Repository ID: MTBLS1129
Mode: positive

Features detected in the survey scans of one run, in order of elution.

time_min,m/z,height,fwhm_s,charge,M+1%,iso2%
10.97,290.939,2.7e3,2,-,-,-
10.97,231.901,2.5e3,2,-,-,-
10.99,279.907,2.7e3,2,-,-,-
10.99,234.946,3.4e3,3,-,-,-
11.00,217.994,3.1e3,20,-,-,-
11.00,88.954,1.5e4,2,-,-,-
11.00,198.941,1.0e4,1,-,-,-
11.00,280.099,7.2e3,2,-,-,-
11.00,77.040,7.0e3,2,-,-,-
11.00,368.847,4.3e3,1,-,-,-
11.00,480.797,2.9e3,2,-,-,-
11.00,100.111,2.8e3,2,-,-,-
11.01,190.966,2.6e3,20,-,-,-
11.02,234.949,3.4e3,9,-,-,-
11.04,307.904,3.5e3,50,-,-,-
11.04,246.864,2.5e3,8,-,-,-
11.04,276.895,7.2e3,16,-,-,-
11.06,155.991,4.3e3,4,-,-,-
11.07,236.942,4.7e3,4,-,-,-
11.09,272.926,2.5e3,4,-,-,-
11.09,305.901,6.4e3,35,-,-,-
11.10,236.939,4.8e3,3,-,-,-
11.10,247.891,3.0e3,4,-,-,-
11.11,191.938,2.6e3,2,-,-,-
11.12,219.008,4.3e3,2,-,-,-
11.12,155.976,3.5e3,34,-,-,-
11.14,236.942,4.3e3,2,-,-,-
11.14,219.896,3.4e3,5,-,-,-
11.15,273.951,1.7e4,27,-,-,-
11.15,111.969,4.4e3,6,-,-,-
11.19,236.942,4.4e3,9,-,-,-
11.20,191.942,2.9e3,20,-,-,-
11.21,274.958,2.9e3,14,-,-,-
11.29,218.000,2.8e3,4,-,-,-
11.31,108.539,2.9e3,2,-,-,-
11.31,255.945,6.6e3,2,-,-,-
11.31,274.958,2.6e3,3,-,-,-
11.32,254.997,4.5e3,17,-,-,-
11.33,236.939,4.0e3,6,-,-,-
11.33,216.089,2.7e3,4,-,-,-
11.34,219.896,3.1e3,14,-,-,-
11.35,325.915,3.3e3,56,-,-,-
11.35,146.976,2.7e3,10,-,-,-
11.36,219.005,5.5e3,46,-,-,-
11.42,216.086,2.5e3,1,-,-,-
11.45,325.921,2.7e3,2,-,-,-
11.45,220.169,2.6e3,21,-,-,-
11.46,218.000,2.5e3,4,-,-,-
11.50,77.040,1.0e4,1,-,-,-
11.50,100.114,7.5e3,2,-,-,-
11.50,368.847,5.0e3,2,-,-,-
11.50,491.829,4.9e3,3,-,-,-
11.50,187.927,3.1e3,2,-,-,-
11.51,202.013,2.9e3,70,-,-,-
11.51,255.945,8.3e3,5,-,-,-
11.51,239.969,2.5e3,13,-,-,-
11.53,219.008,4.0e3,2,-,-,-
11.55,254.997,4.3e3,4,-,-,-
11.55,248.900,2.5e3,20,-,-,-
11.56,236.939,3.5e3,3,-,-,-
11.60,254.997,4.0e3,3,-,-,-
11.62,239.966,2.7e3,7,-,-,-
11.62,236.942,3.6e3,4,-,-,-
11.65,216.089,2.6e3,5,-,-,-
11.66,255.000,3.9e3,2,-,-,-
11.66,257.975,8.1e3,2,-,-,-
11.67,219.896,2.7e3,20,-,-,-
11.68,274.965,3.0e3,3,-,-,-
11.69,271.916,6.7e3,3,-,-,-
11.69,254.997,4.0e3,8,-,-,-
11.70,236.942,3.1e3,2,-,-,-
11.70,307.908,2.5e3,23,-,-,-
11.72,271.920,6.8e3,8,-,-,-
11.73,236.939,3.4e3,3,-,-,-
11.75,271.916,6.5e3,4,-,-,-
11.76,257.979,8.8e3,37,-,-,-
11.76,255.945,7.6e3,9,-,-,-
11.79,255.942,7.3e3,2,-,-,-
11.80,257.975,8.7e3,2,-,-,-
11.82,274.965,3.3e3,7,-,-,-
11.83,239.966,2.7e3,4,-,-,-
11.86,231.907,3.0e3,13,-,-,-
11.87,255.942,7.4e3,3,-,-,-
11.87,271.916,5.6e3,6,-,-,-
11.88,239.969,2.5e3,3,-,-,-
11.92,271.920,5.1e3,2,-,-,-
11.93,220.166,2.7e3,4,-,-,-
11.94,239.969,2.6e3,4,-,-,-
